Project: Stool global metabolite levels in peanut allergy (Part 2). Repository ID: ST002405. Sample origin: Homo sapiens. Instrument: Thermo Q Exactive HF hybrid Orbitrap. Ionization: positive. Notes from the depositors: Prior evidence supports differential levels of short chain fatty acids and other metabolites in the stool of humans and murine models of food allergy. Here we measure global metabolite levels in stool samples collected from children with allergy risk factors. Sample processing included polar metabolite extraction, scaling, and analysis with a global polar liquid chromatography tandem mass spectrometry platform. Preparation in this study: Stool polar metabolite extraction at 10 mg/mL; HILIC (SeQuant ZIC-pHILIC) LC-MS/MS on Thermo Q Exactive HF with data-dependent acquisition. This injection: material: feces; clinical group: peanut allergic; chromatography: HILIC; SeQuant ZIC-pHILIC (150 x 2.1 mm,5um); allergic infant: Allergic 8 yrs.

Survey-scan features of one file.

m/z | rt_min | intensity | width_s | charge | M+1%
218.8666 | 27.71 | 9.3e4 | 12 | - | -
260.8585 | 27.73 | 1.6e5 | 30 | - | -
243.9809 | 27.73 | 1.5e5 | 38 | - | -
288.0079 | 27.73 | 9.2e4 | 37 | - | -
94.9136 | 27.75 | 2.3e5 | 16 | - | -
94.9474 | 27.75 | 1.7e5 | 5 | - | -
176.8338 | 27.77 | 1.7e5 | 10 | - | -
86.0971 | 27.77 | 1.1e5 | 8 | - | -
198.9231 | 27.79 | 9.7e4 | 30 | - | -
94.9467 | 27.81 | 2.1e5 | 7 | - | -
243.9815 | 27.85 | 1.1e5 | 19 | - | -
94.9470 | 27.89 | 1.6e5 | 10 | - | -
153.9582 | 27.95 | 1.7e5 | 25 | - | -
137.9806 | 27.97 | 3.0e5 | 34 | - | -
213.0989 | 27.97 | 1.3e5 | 40 | - | -
194.8776 | 27.97 | 1.0e5 | 9 | - | -
74.0720 | 28.06 | 1.5e5 | 36 | - | -
119.0400 | 28.14 | 1.3e5 | 9 | - | -
200.8943 | 28.25 | 1.4e5 | 17 | - | -
205.1915 | 28.32 | 1.8e5 | 111 | - | -
125.0383 | 28.36 | 1.6e5 | 22 | - | -
214.0911 | 28.36 | 9.5e4 | 20 | - | -
124.0416 | 28.43 | 1.4e5 | 22 | - | -
234.0778 | 28.45 | 1.4e5 | 16 | - | -
184.9204 | 28.45 | 1.1e5 | 24 | - | -
124.0421 | 28.51 | 1.0e5 | 5 | - | -
214.0910 | 28.58 | 1.0e5 | 25 | - | -
202.9219 | 28.76 | 9.3e4 | 9 | - | -
250.0518 | 28.99 | 1.0e5 | 33 | - | -
124.0415 | 29.02 | 1.4e5 | 8 | - | -
125.0383 | 29.26 | 2.1e5 | 54 | - | -
124.0416 | 29.50 | 1.6e5 | 50 | 1 | 4
300.6463 | 29.61 | 1.0e5 | 47 | - | -
124.0419 | 29.88 | 1.5e5 | 4 | - | -
